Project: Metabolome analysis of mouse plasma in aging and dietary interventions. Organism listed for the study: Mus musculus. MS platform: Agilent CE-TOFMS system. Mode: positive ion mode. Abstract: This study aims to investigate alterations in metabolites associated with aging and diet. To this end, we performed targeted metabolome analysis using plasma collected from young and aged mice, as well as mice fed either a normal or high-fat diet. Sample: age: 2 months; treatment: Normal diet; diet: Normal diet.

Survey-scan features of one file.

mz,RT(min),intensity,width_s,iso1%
153.035,11.70,7.0e3,5,-
66.672,11.70,4.5e3,6,-
116.996,11.72,4.7e3,3,-
67.276,11.72,2.7e3,6,-
83.149,11.72,2.6e3,14,-
67.025,11.74,3.2e3,6,-
297.239,11.75,2.7e3,9,-
68.998,11.77,5.8e3,266,-
64.018,11.77,3.2e3,80,-
425.213,11.80,6.3e3,10,-
457.353,11.85,3.1e3,42,-
67.030,11.87,3.1e3,5,-
164.984,11.88,2.8e3,10,-
153.031,11.90,6.5e3,15,-
425.219,11.91,6.4e3,5,30
67.021,11.91,3.3e3,7,-
67.266,11.92,2.7e3,4,-
66.484,11.94,5.4e3,5,-
65.996,11.95,9.0e3,6,-
64.019,11.96,2.8e3,8,-
66.530,11.97,5.3e3,3,-
66.024,11.98,8.8e3,5,-
66.243,11.98,8.7e3,5,-
107.072,11.98,3.8e3,24,-
311.260,11.98,3.8e3,5,-
97.172,11.99,4.1e3,20,-
66.983,11.99,3.1e3,5,-
66.855,12.00,3.7e3,9,-
64.016,12.01,3.0e3,7,-
165.006,12.01,2.7e3,9,-
66.587,12.02,4.8e3,5,-
68.017,12.02,4.1e3,5,-
84.962,12.02,3.3e3,171,-
182.033,12.02,3.1e3,43,-
135.027,12.02,3.1e3,29,-
297.239,12.02,3.0e3,17,-
93.053,12.04,3.3e3,22,-
116.996,12.06,5.5e3,5,-
83.149,12.06,2.6e3,17,-
65.790,12.10,1.3e4,8,-
67.138,12.10,4.3e3,5,-
66.747,12.11,4.2e3,7,-
66.493,12.12,5.5e3,7,-
182.033,12.12,2.8e3,23,-
297.245,12.15,2.7e3,14,-
66.785,12.16,4.0e3,7,-
87.082,12.16,2.9e3,23,-
67.285,12.17,2.8e3,6,-
425.220,12.18,6.6e3,19,-
66.427,12.18,6.1e3,5,-
67.026,12.18,3.3e3,5,-
66.272,12.25,7.7e3,5,-
116.986,12.29,5.0e3,9,-
162.991,12.29,4.7e3,50,-
66.907,12.30,3.5e3,6,-
385.291,12.32,2.6e3,27,-
457.346,12.32,2.6e3,4,-
55.037,12.35,1.0e4,7,-
67.138,12.35,4.3e3,8,-
68.023,12.35,4.0e3,7,-
107.069,12.35,3.9e3,11,-
67.318,12.35,2.7e3,5,-
83.149,12.35,2.6e3,7,-
65.996,12.36,8.7e3,6,-
93.050,12.36,3.6e3,40,-
425.213,12.37,6.8e3,18,-
68.018,12.37,3.9e3,7,-
116.991,12.39,6.0e3,5,-
116.108,12.39,5.8e3,4,-
182.038,12.39,3.0e3,12,-
297.239,12.39,2.7e3,7,-
66.587,12.40,4.9e3,5,-
97.171,12.41,5.0e3,11,-
67.342,12.45,2.6e3,3,-
65.883,12.48,1.0e4,6,-
66.366,12.49,6.5e3,7,-
66.512,12.50,5.1e3,6,-
146.119,12.51,3.6e3,4,-
66.361,12.55,6.5e3,9,-
66.230,12.56,8.1e3,8,-
135.023,12.57,2.5e3,5,-
66.568,12.59,4.9e3,4,-
55.037,12.60,1.0e4,12,-
107.072,12.60,4.4e3,32,-
297.245,12.60,2.6e3,14,-
67.021,12.61,3.2e3,17,-
116.986,12.64,3.9e3,6,-
66.343,12.67,6.4e3,5,-
297.239,12.67,2.7e3,10,-
66.832,12.68,3.5e3,5,-
68.076,12.68,2.7e3,7,-
267.234,12.69,2.6e3,11,-
425.220,12.71,6.7e3,11,-
162.990,12.71,4.6e3,9,-
182.033,12.71,3.0e3,21,-
67.276,12.71,2.7e3,7,-
68.015,12.74,4.3e3,11,-
118.061,12.74,3.2e3,5,-
66.700,12.75,4.1e3,7,-
66.662,12.77,4.4e3,5,-
